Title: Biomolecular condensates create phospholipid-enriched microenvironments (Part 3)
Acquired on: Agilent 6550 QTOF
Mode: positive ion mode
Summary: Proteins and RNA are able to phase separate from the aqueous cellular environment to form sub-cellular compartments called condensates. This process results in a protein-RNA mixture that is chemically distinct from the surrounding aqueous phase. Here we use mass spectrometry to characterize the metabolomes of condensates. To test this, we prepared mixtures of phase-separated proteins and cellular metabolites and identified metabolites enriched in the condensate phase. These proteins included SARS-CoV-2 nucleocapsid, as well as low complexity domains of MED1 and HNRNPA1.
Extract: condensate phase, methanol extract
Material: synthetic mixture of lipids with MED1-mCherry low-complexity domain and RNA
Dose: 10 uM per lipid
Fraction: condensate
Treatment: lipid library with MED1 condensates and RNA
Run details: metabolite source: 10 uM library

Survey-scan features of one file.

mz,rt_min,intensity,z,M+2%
258.949,18.25,5.4e3,-,-
321.240,18.25,5.3e3,-,-
259.191,18.25,3.2e3,-,-
205.045,18.25,3.2e3,-,-
365.265,18.25,2.9e3,-,-
291.158,18.25,2.2e3,-,-
221.149,18.27,4.4e3,-,-
355.323,18.27,2.6e3,-,-
210.113,18.27,2.3e3,-,-
328.213,18.27,2.2e3,-,-
227.090,18.27,1.9e3,-,-
314.902,18.27,1.9e3,-,-
261.111,18.29,8.5e3,-,-
323.218,18.29,4.0e3,-,-
363.178,18.29,3.8e3,-,-
201.149,18.29,2.7e3,-,-
273.208,18.29,2.3e3,-,-
345.276,18.29,2.3e3,-,-
309.239,18.29,2.3e3,-,-
328.281,18.29,2.2e3,-,-
356.311,18.29,2.2e3,-,-
316.175,18.30,5.0e3,-,-
336.928,18.30,3.5e3,-,-
198.983,18.30,3.2e3,-,-
220.934,18.30,2.8e3,-,-
267.231,18.30,2.3e3,-,-
357.236,18.30,2.2e3,-,-
239.199,18.30,2.1e3,-,-
265.213,18.30,2.1e3,-,-
352.256,18.32,9.5e3,-,-
232.952,18.32,6.7e3,-,-
360.906,18.32,2.8e3,-,-
328.217,18.32,2.4e3,-,-
183.138,18.32,2.1e3,-,-
427.288,18.32,2.1e3,-,-
165.056,18.32,2.0e3,-,-
443.001,18.32,1.9e3,-,-
192.103,18.32,1.8e3,-,-
266.181,18.32,1.8e3,-,-
717.080,18.34,1.8e4,-,-
